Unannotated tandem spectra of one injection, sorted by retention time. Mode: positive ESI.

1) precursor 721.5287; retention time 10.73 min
139.0821:374
150.9314:365
226.9486:574
242.9185:356
249.1560:426
282.1776:339
289.1373:435
327.1887:356
336.7986:461
362.9299:348
384.3004:374
430.9121:957
438.5083:348
473.0551:356
514.8610:356
514.9106:348
583.8824:348
586.2913:383
652.4733:435
685.5361:426
686.9595:374
704.4843:426
705.4940:461
717.5541:417
718.8102:1000
719.4349:356
719.4766:522
719.8203:530

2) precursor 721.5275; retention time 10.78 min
181.1588:213
186.0970:433
226.9512:604
227.9552:287
235.1194:250
263.9119:268
264.8698:213
282.1452:232
294.9546:299
299.2015:256
310.9125:232
317.9072:262
380.3285:238
393.2449:232
397.3092:287
441.0928:232
491.2939:226
515.6943:232
585.2473:219
587.3485:250
655.1731:250
685.5088:445
686.5382:287
718.4796:268
718.8101:494
719.1146:244
719.8251:457
721.5215:1000

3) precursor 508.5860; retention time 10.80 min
158.9618:23
159.9637:32
184.8895:19
226.9516:21
230.9600:23
240.2684:22
254.2820:25
256.2628:26
256.3037:21
268.2885:26
270.3201:26
280.9197:24
284.2923:24
306.8933:24
316.8046:27
352.8017:21
371.1736:32
377.3728:23
398.9813:24
404.3223:23
441.2934:19
468.0230:26
505.4005:24
505.5227:26
506.2690:21
506.4391:30
506.5676:62
508.5807:1000

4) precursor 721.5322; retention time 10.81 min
158.9635:500
184.8853:371
226.9518:1000
243.1119:336
310.1796:379
313.1627:336
320.8773:379
375.2107:336
377.2259:379
386.9754:345
395.2965:353
430.9077:465
512.8554:345
515.2877:345
517.0558:336
519.3211:336
581.4595:345
583.3615:353
587.5416:336
635.8770:345
683.0867:396
685.4291:353
685.5151:586
718.8221:638
719.4913:388
719.5739:422
719.8160:465
720.0049:388

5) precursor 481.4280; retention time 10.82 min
110.9855:10
176.9248:7
226.9592:7
254.2806:10
256.2668:8
257.1518:6
259.2674:6
265.9891:8
294.3233:6
314.8669:6
316.1112:7
325.2136:7
353.3409:7
413.2686:8
427.3086:7
434.4601:7
439.1341:6
439.8991:7
441.2998:11
446.2901:10
450.9591:7
452.8292:7
459.7036:6
460.6557:8
478.5270:7
479.2996:7
479.5258:6
481.4235:1000

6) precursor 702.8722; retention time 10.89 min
116.9166:103
155.1074:101
158.9629:351
190.8925:87
226.9502:787
239.1557:105
262.1802:120
294.9322:154
303.1182:87
345.2976:87
361.1608:95
361.3008:85
362.9294:373
363.9350:105
430.8448:97
430.9140:1000
431.9287:219
432.9833:93
480.5710:91
498.9027:387
499.9139:95
566.8868:264
634.8828:201
635.8793:91
645.2964:91
699.7020:105
700.7522:95
702.8773:207

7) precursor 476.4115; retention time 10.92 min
158.9606:44
163.1129:43
172.1153:52
226.9518:75
243.9472:47
258.8085:44
258.9526:42
262.8941:52
270.9844:42
308.9536:45
351.9420:44
362.9254:53
377.3380:68
406.2491:42
411.1903:48
411.7676:43
441.2680:45
471.1021:42
472.1133:62
473.1026:130
473.3665:76
474.0946:62
474.2918:54
474.4597:347
476.4064:1000

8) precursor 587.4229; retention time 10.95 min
132.9891:59
160.0791:64
175.9538:69
186.8603:57
209.1128:56
226.9508:59
235.1280:59
243.9468:64
249.8449:59
311.9374:64
312.8274:64
314.1842:69
316.1841:75
323.3234:61
337.1536:64
352.8942:62
362.9382:81
375.2409:1000
376.2358:246
377.2423:110
462.3083:59
542.2271:78
544.5329:148
551.8257:61
584.3700:73
585.4350:57
585.4865:99
587.4182:131

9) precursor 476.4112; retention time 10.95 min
116.0529:600
201.8634:700
226.9750:766
238.9061:583
270.3128:833
292.1373:583
331.1723:733
362.3375:766
433.1896:666
473.3503:617
473.4825:467
474.3065:1000
474.3424:600
474.3857:583
474.4641:533
474.5071:600
474.8161:817

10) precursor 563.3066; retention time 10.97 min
158.9619:200
226.9505:394
227.9716:99
247.1091:95
294.9331:192
362.9272:310
378.2306:97
430.9137:238
433.2046:93
434.2446:84
435.2575:99
436.2507:101
446.4249:93
447.2134:126
447.2495:86
461.2283:158
517.2555:88
528.5038:95
532.8596:86
534.2710:99
535.2691:147
536.2764:124
537.2977:88
560.3839:168
561.4007:112
561.5257:91
561.5653:133
563.2982:1000

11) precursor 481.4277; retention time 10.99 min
226.9499:6
256.2622:5
276.1620:7
296.0656:6
422.0357:5
435.2586:5
441.2961:7
442.2906:6
481.4209:1000

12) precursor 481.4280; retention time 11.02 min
184.8958:37
189.1008:29
228.2724:25
254.2784:52
266.2933:27
270.3130:30
273.1872:26
439.1422:25
441.2954:40
442.2953:17
445.2738:25
452.0993:28
476.3128:33
478.1172:30
478.3870:37
478.5307:25
479.3757:28
481.4209:1000

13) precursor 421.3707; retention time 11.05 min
216.9270:1000
226.9485:667
244.8835:741
310.8664:686
340.3444:778
349.6900:686
353.2647:686
419.1995:667
419.3065:760
419.3381:686

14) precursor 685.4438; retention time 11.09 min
72.9970:26
158.9607:33
226.9498:72
226.9873:23
235.1896:46
236.1985:87
236.9631:29
242.1196:22
242.9146:23
250.1748:26
267.1946:25
276.1941:78
276.2322:22
284.2846:22
284.8024:25
360.2816:122
361.2923:60
362.3017:81
362.9239:27
430.9178:33
516.4698:116
517.4916:24
518.4773:29
562.5096:23
650.5296:28
670.8338:29
681.0951:24
685.4338:1000

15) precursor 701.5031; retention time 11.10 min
158.9633:200
225.1589:57
226.9486:506
227.9574:56
234.1802:68
251.1273:59
297.9151:63
301.1364:67
306.1926:57
359.0569:57
421.3734:164
427.2209:59
430.9131:455
498.8992:164
499.9140:63
504.3133:60
525.8268:63
533.3246:67
537.1141:57
545.2678:65
566.8898:73
611.0934:59
680.4979:110
690.4298:57
698.4478:76
698.6397:60
699.4241:63
701.4946:1000

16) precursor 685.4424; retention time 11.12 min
123.0622:32
132.0776:29
136.0768:29
151.0989:29
162.0777:28
164.1061:52
166.0751:44
179.1314:27
183.0956:30
192.1342:29
226.9483:65
234.1847:67
250.1759:53
265.9726:32
276.1930:65
334.3356:28
360.2862:71
361.2899:122
362.2982:37
362.9240:39
379.9104:36
516.4741:89
517.4742:43
522.6089:40
541.3301:29
651.4666:29
683.4219:34
685.4354:1000

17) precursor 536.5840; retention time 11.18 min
158.9634:93
201.2000:62
226.9516:103
236.1307:62
257.1529:76
284.2880:63
284.3293:69
306.7957:66
318.9124:80
335.8583:89
346.7826:74
384.4073:62
441.3159:71
461.1206:62
463.0630:65
466.8224:65
471.1067:71
471.8018:76
472.8276:62
487.8151:71
489.8102:82
515.2569:68
521.5732:103
533.3422:68
534.3431:82
534.5558:102
534.6011:85
536.5797:1000

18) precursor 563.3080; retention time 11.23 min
158.9630:250
226.9509:1000
256.1451:107
268.3079:105
284.2902:94
292.9583:98
294.9379:177
304.2351:125
350.3012:105
362.9261:786
420.2440:105
430.9123:403
434.2018:101
435.2499:258
436.2405:133
493.3340:96
495.1437:112
498.9134:166
518.2646:98
535.2703:225
559.4647:162
560.3693:114
560.4337:155
560.5113:155
561.3009:140
561.3924:168
561.4478:101
563.3034:600

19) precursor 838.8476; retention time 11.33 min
158.9633:94
159.9610:55
195.0951:58
226.9503:1000
228.9587:78
247.1252:59
256.9611:67
294.9399:61
295.1664:58
301.2049:56
323.1866:64
362.9221:222
409.2232:79
430.9132:192
498.9090:87
499.8803:59
516.2772:53
522.5937:53
523.5844:68
533.9729:59
542.7378:55
559.5068:59
566.8884:220
568.0082:61
636.9006:62
702.8611:216
703.8842:53
720.8497:53

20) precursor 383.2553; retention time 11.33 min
165.0357:83
175.0523:91
175.1181:104
176.0174:77
184.8852:106
217.0766:87
233.1154:83
247.1314:85
256.1227:83
257.2643:83
261.1446:83
272.1551:85
273.0295:81
282.2787:89
303.2325:104
304.2697:94
315.2090:305
315.2368:94
316.2147:134
319.2391:96
320.9341:85
341.7415:79
342.2190:1000
342.3488:87
343.2270:331
344.2185:596
366.9482:83
381.2938:142

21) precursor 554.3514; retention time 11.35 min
441.2124:102
442.2161:24
496.6956:22
497.2799:1000
497.3798:21
498.2802:396
499.2832:56
552.6006:21

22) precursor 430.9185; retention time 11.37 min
158.9639:114
226.9514:1000
227.9562:79
228.9604:85
239.2428:96
252.2366:83
313.2552:67
320.8602:64
361.2115:48
362.9305:108
427.2966:71
428.3051:69
429.3009:150
429.3355:85

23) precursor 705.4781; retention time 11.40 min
158.9640:71
177.1366:43
182.8911:35
185.8802:36
187.0407:35
226.9495:154
294.9432:33
301.1740:33
302.1806:33
305.1669:56
329.9325:40
362.9298:112
363.9201:33
376.3208:34
391.2319:47
430.9161:234
432.9388:48
437.8268:33
456.9127:38
498.9059:46
524.3416:54
535.1938:36
566.8775:93
623.7953:40
702.5654:48
702.6076:38
702.8555:37
705.4719:1000

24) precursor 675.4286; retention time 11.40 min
146.1189:65
165.1661:54
226.9532:86
235.1290:99
242.9293:70
277.2030:61
283.9607:65
285.2534:58
310.2047:60
320.8601:58
341.0143:54
353.2660:55
385.1771:65
420.3306:64
421.3106:63
430.9132:80
434.1281:58
438.5152:65
439.3107:71
473.9327:57
573.5370:65
627.5640:63
672.4966:58
672.5447:55
672.6270:71
673.3021:58
673.6297:227
675.4240:1000

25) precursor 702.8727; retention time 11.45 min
129.0528:47
158.9637:179
192.1376:44
226.9499:609
227.9556:71
262.2656:42
263.2367:42
294.9437:61
304.2365:81
362.9270:139
363.9236:119
375.2981:42
393.1192:48
430.9131:1000
431.9203:103
435.2686:42
465.5118:42
494.5612:68
498.9076:229
566.8832:237
567.0274:44
567.9007:62
568.9153:42
634.8752:78
657.6061:45
699.5397:43
700.5416:49
701.3250:44

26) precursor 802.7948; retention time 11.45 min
146.1149:91
158.9633:113
165.1402:120
203.1782:113
226.9505:1000
263.1237:87
282.2791:102
287.1588:91
294.9172:102
362.9308:184
383.0272:89
383.3389:93
391.2234:107
392.8864:89
427.2113:89
430.9096:231
465.2242:82
482.2046:80
495.5649:80
498.9017:302
500.9073:187
512.2742:89
521.4370:102
522.5905:209
566.8970:147
635.9222:113
672.6349:96
799.7237:89

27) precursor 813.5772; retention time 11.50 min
122.1015:40
150.0873:38
150.1276:78
158.9660:67
226.9494:184
235.1349:44
261.1581:37
322.2124:39
362.9259:75
407.9445:42
430.9150:74
438.3846:43
447.2186:37
494.5673:60
495.5737:40
519.5120:47
534.2633:241
535.2701:533
536.2748:245
537.2811:83
538.2745:61
567.9286:38
579.8820:38
589.9035:38
608.8628:40
610.3567:39
811.5847:50
813.5676:1000

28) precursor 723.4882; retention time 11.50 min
137.0063:62
166.0649:62
175.9517:57
226.9560:91
228.8718:48
284.8163:54
285.7071:48
298.1802:48
311.2277:58
350.3091:58
353.0524:49
430.9139:99
449.9194:50
478.5232:55
515.9097:75
555.8463:51
610.4108:51
636.8867:49
685.4413:551
686.4325:265
686.5419:58
687.4317:67
719.8123:85
720.8317:93
721.4543:82
721.4894:64
721.5923:98
723.4791:1000

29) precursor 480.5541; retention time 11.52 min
141.9562:21
158.9670:21
184.8852:30
226.9460:37
243.9459:26
249.1977:19
252.2736:21
257.3058:19
270.1366:19
313.0814:20
320.8521:19
330.9627:26
343.2922:19
353.7964:18
371.7448:21
410.1417:21
413.2531:21
430.9066:18
433.3560:21
436.1775:20
439.1280:35
441.2820:19
445.2784:22
445.7741:20
446.5434:21
478.4309:20
478.5356:44
480.5483:1000

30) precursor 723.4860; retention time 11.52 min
196.0972:53
223.0821:58
226.9516:114
249.9617:59
273.1808:51
294.9647:64
347.2754:59
362.9269:93
381.9097:50
430.9126:65
439.5170:58
446.9094:54
447.9117:88
579.8714:61
622.0401:58
664.3338:51
683.0861:54
685.4354:1000
685.7364:53
686.4366:322
703.4316:70
719.5527:59
719.8217:183
720.6356:54
720.8190:88
721.1865:52
721.4768:198
723.4825:845

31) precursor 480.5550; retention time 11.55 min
107.9304:36
139.0754:38
230.2373:35
253.0865:36
254.2815:40
255.2951:57
270.3119:45
282.3154:37
336.3613:36
410.3994:46
441.2925:31
464.5193:25
477.2559:33
478.4982:35
480.5480:1000

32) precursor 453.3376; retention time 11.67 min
147.1248:17
158.9660:17
184.8882:16
187.0353:241
188.0376:53
205.0438:17
218.9166:14
226.9521:31
242.2775:15
243.1214:15
252.8750:14
256.2538:15
261.0247:14
269.8656:15
298.1528:16
320.8623:15
352.8169:15
353.8383:16
373.1628:17
386.1305:19
412.8036:17
432.9177:17
436.0541:14
441.3734:15
445.9517:14
448.4852:15
450.3459:17
453.3335:1000

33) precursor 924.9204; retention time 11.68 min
226.9496:426
243.9393:117
268.9705:76
346.2679:79
362.9222:87
430.9144:84
431.2958:64
488.8490:69
494.0245:70
494.2679:86
494.5662:1000
495.5682:302
510.2539:67
540.7714:67
566.8902:97
617.2206:82
649.7391:76
652.2987:67
741.6254:84
770.8903:69
790.0004:96
860.0327:69
861.4691:77
921.6138:81
922.0166:149
922.1154:74
922.9854:107
923.0259:91

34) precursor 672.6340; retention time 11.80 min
133.9901:63
158.9645:70
228.9596:55
251.1220:63
263.1620:99
294.9317:46
305.2090:58
316.2531:55
340.3681:48
396.4144:49
421.3069:62
430.9159:82
439.3112:48
439.4409:59
452.1988:48
606.8964:55
613.5356:48
634.8832:48
635.3771:49
636.8931:51
652.4728:55
657.6024:46
669.4247:91
669.5020:67
669.9604:117
670.0016:59
670.6021:103
672.6292:1000

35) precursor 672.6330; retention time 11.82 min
48.9170:33
122.0951:44
136.1180:35
158.9614:30
221.2377:29
223.1334:28
226.9510:164
243.9418:35
257.1567:26
263.1638:62
264.9224:28
294.9293:29
314.2634:30
347.2543:29
356.2549:32
404.9319:27
430.9045:36
463.4583:33
472.9127:34
535.3048:28
537.9929:34
566.8867:33
605.5388:39
605.5779:31
630.5547:29
636.8707:29
669.4971:35
672.6287:1000

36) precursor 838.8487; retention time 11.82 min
158.9627:175
200.9521:81
219.0966:85
226.9535:1000
227.9521:77
251.2071:94
294.9366:120
330.8698:72
335.8519:81
362.9261:186
363.9209:83
417.7886:81
418.4235:74
430.9248:120
498.9258:72
566.8936:407
567.9025:107
568.9547:74
634.8785:352
634.9304:85
635.9006:98
672.6262:112
702.8644:212
770.8576:92
771.8480:72
774.5820:90
776.2613:76
812.8718:72

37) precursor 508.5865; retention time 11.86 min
218.9164:32
249.1602:29
256.2605:60
256.2986:36
270.3119:29
278.8619:33
282.7039:28
284.2976:37
318.0067:32
371.1559:31
439.2181:28
441.2985:28
465.1941:33
469.3502:33
505.4282:28
505.4722:38
505.5049:33
506.5502:39
508.5807:1000

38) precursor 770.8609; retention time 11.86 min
149.1304:82
158.9632:242
213.7496:70
226.9511:1000
227.9542:66
243.9412:71
294.9425:68
305.1699:75
329.2237:71
362.9254:218
363.0093:86
423.3631:75
430.9160:444
435.3059:73
494.5612:182
498.9044:390
516.1330:91
516.4269:80
546.4257:75
566.8928:200
634.8805:169
644.4587:68
645.4487:66
667.6063:78
702.8594:177
702.9242:75
767.4753:109
768.6660:68

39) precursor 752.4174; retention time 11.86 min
109.0979:78
158.9662:83
184.0204:87
191.0769:98
226.9491:212
294.9445:76
338.2188:130
347.1273:67
383.2570:85
430.9174:116
474.3956:71
494.5850:71
495.5648:118
498.8846:72
614.5085:78
655.3160:100
664.9245:78
685.4637:116
686.4252:72
693.3640:82
695.3671:72
702.8674:72
709.3798:1000
710.3815:337
711.3839:600
712.3815:69
713.3792:94
749.5293:141

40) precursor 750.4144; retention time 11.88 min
151.0761:50
158.9662:56
195.0228:55
238.9279:50
241.1357:55
268.0209:48
270.9778:54
320.8627:49
329.2486:44
359.2530:48
383.2604:45
424.3131:44
447.8985:45
480.5488:48
505.2611:48
542.8164:58
567.9234:45
670.9367:48
693.3445:45
696.4622:45
709.3802:1000
710.3821:464
711.3790:315
712.3889:189
713.3919:71
746.8390:62
747.7095:64
747.8420:69

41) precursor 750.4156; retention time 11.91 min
159.9664:49
177.1656:47
193.1709:37
226.9530:83
298.2250:38
310.1833:45
392.1296:39
395.1979:38
419.8163:37
430.9091:43
488.8138:38
494.5674:98
495.5706:38
501.4265:39
579.9875:43
656.3171:46
685.4197:43
702.9341:47
709.3810:1000
709.5056:38
710.3846:468
711.3804:553
712.3817:236
733.2533:40
746.8465:61
746.9630:37
748.0350:37
750.4052:61

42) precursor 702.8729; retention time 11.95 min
149.1160:36
158.9624:133
226.9503:441
236.1906:39
262.1780:94
289.0989:52
304.8260:52
326.8724:35
362.9270:414
363.9264:51
374.3007:47
401.2350:45
430.9135:1000
431.9234:36
432.9173:48
466.5305:53
494.5706:71
498.9031:175
499.9152:67
511.2758:49
532.0716:35
566.8937:105
632.6014:37
634.8751:59
699.5884:77
699.7424:69
700.5049:53
700.6298:37

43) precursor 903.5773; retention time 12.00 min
226.9495:1000
227.9526:174
294.9409:112
326.8696:95
329.2417:84
362.9278:316
371.9791:88
430.9106:290
458.8751:86
465.2136:92
475.2130:110
494.5948:90
498.9004:209
501.2299:103
515.2773:92
517.2280:114
544.2369:86
566.8872:260
568.8628:92
575.2730:120
577.2354:103
634.8730:323
663.2787:202
702.8629:224
732.9291:88
770.8515:264
772.4872:86
903.5641:187

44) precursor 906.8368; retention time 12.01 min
158.9622:310
159.1819:102
226.9494:1000
294.9467:107
362.9279:243
430.9126:282
430.9715:113
431.9115:132
462.2028:231
492.2389:169
498.9077:178
521.2387:107
577.2267:102
577.2648:109
578.2631:118
583.4677:120
634.8749:218
637.2483:100
662.2827:162
664.2744:132
665.2688:97
672.6353:113
681.5125:97
702.8568:139
740.8341:100
770.8530:525
904.5692:194
904.7431:185

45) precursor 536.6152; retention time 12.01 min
119.0918:533
158.9621:787
165.1838:733
172.8606:467
198.9928:560
228.9470:533
240.2716:467
268.3050:493
270.3104:520
282.3294:587
284.2913:560
284.3277:587
284.8116:480
312.3569:640
336.9187:453
381.7936:480
425.8569:520
431.9284:467
432.2677:493
438.5017:453
442.3314:693
492.5612:853
500.2773:507
520.5753:587
533.3344:747
533.5750:480
534.3403:1000
534.6031:760

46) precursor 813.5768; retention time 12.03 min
146.1150:87
227.0717:79
244.1932:79
255.0699:75
270.9849:83
278.9817:93
339.2116:77
357.2270:77
363.9240:91
422.3974:75
430.9206:97
431.4074:79
447.2173:99
472.8972:77
490.4565:79
498.8848:81
508.2667:85
509.5437:85
530.4199:87
534.2622:579
535.2718:1000
536.2710:470
537.2675:125
711.3757:81
810.5226:95
811.6432:130
811.7099:115
813.5671:526

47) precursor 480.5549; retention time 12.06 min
135.0537:70
146.1219:71
226.2502:55
226.9572:58
242.2907:58
243.9426:54
270.3164:48
284.2986:99
296.2957:81
386.4151:56
395.4305:51
438.4605:52
478.3262:50
478.3914:47
478.4481:56
478.5398:56
478.9271:51
480.5489:1000

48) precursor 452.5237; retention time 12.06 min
185.1504:71
228.0891:81
228.2303:61
232.9512:89
242.2806:71
323.2342:72
343.3178:66
383.2681:74
384.4262:69
385.2813:67
449.3786:81
450.3998:66
452.5182:1000

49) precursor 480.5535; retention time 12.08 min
242.9222:56
243.9407:40
254.2748:43
256.2563:43
256.2911:43
298.3119:46
310.3421:33
320.8660:60
344.2550:54
375.9776:39
442.2962:38
463.4648:40
475.5615:43
477.3079:46
478.5322:60
480.5494:1000

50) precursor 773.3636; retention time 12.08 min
135.1254:133
158.9254:172
161.1512:117
226.9484:627
227.9527:104
289.0889:142
345.1548:174
346.1650:165
360.9526:144
362.9226:296
364.9471:108
401.2272:160
417.0082:551
430.9168:325
473.0771:492
474.0760:142
494.5622:203
496.5657:108
498.8962:282
522.6018:111
549.1201:115
566.8831:257
634.8716:131
702.8752:190
709.6469:133
769.8385:151
771.5865:131
773.3538:1000

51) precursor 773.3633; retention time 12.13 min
147.1187:76
158.9651:102
226.9503:694
249.1475:56
289.1038:74
345.1610:82
362.9206:284
417.0116:243
430.9135:577
431.9242:66
473.0689:232
494.5652:147
495.5607:122
498.9014:462
499.9070:117
566.8873:303
567.8804:65
585.1991:53
634.8721:163
635.8743:72
673.6363:54
702.8613:120
709.6088:69
710.6307:77
770.6926:66
770.8470:108
771.6448:58
773.3544:1000

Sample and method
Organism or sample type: Cyanobacteria
Acquired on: maXis
Preparation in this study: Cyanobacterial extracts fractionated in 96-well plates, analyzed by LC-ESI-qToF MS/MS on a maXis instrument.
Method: LC-ESI-qToF MS/MS, maXis
Study: Cyanobacteria
